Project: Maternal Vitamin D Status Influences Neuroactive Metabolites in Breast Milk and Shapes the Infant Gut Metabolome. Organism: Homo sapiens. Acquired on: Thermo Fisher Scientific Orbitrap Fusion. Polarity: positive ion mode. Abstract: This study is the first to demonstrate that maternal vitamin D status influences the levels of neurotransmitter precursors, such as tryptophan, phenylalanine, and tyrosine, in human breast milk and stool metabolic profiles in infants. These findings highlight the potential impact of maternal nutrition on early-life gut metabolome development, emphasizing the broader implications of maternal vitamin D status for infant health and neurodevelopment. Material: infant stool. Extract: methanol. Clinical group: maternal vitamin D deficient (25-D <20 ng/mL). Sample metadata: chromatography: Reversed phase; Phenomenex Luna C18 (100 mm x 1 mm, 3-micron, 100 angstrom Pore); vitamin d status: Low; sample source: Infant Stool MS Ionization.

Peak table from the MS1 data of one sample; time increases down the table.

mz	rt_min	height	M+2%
257.102	2.07	3.1e4	-
126.091	2.07	2.0e4	-
647.285	2.07	1.9e4	-
368.155	2.08	1.1e5	-
455.175	2.08	1.1e5	-
187.108	2.08	6.4e4	-
298.149	2.08	6.3e4	-
217.118	2.08	6.0e4	-
456.170	2.08	5.9e4	-
375.144	2.08	5.0e4	-
444.207	2.08	5.0e4	-
537.197	2.08	3.5e4	-
121.065	2.08	3.3e4	-
239.091	2.08	3.3e4	-
274.100	2.08	3.2e4	-
166.072	2.08	3.1e4	-
633.222	2.08	2.9e4	-
367.143	2.08	2.8e4	-
181.071	2.08	2.7e4	-
500.689	2.08	2.0e4	-
178.053	2.08	1.8e4	-
460.202	2.08	1.8e4	-
213.123	2.09	1.3e5	-
488.394	2.09	7.3e4	-
288.192	2.09	6.5e4	-
339.176	2.09	5.4e4	-
344.155	2.09	4.6e4	-
473.186	2.09	4.3e4	-
241.155	2.09	4.0e4	-
272.160	2.09	2.9e4	-
435.114	2.09	2.8e4	-
114.055	2.09	2.5e4	-
156.065	2.09	2.4e4	-
231.134	2.09	2.2e4	-
142.123	2.09	2.1e4	-
231.189	2.09	2.1e4	-
458.186	2.09	1.8e4	-
619.233	2.09	1.7e4	-
536.653	2.10	3.7e4	-
579.286	2.10	3.0e4	-
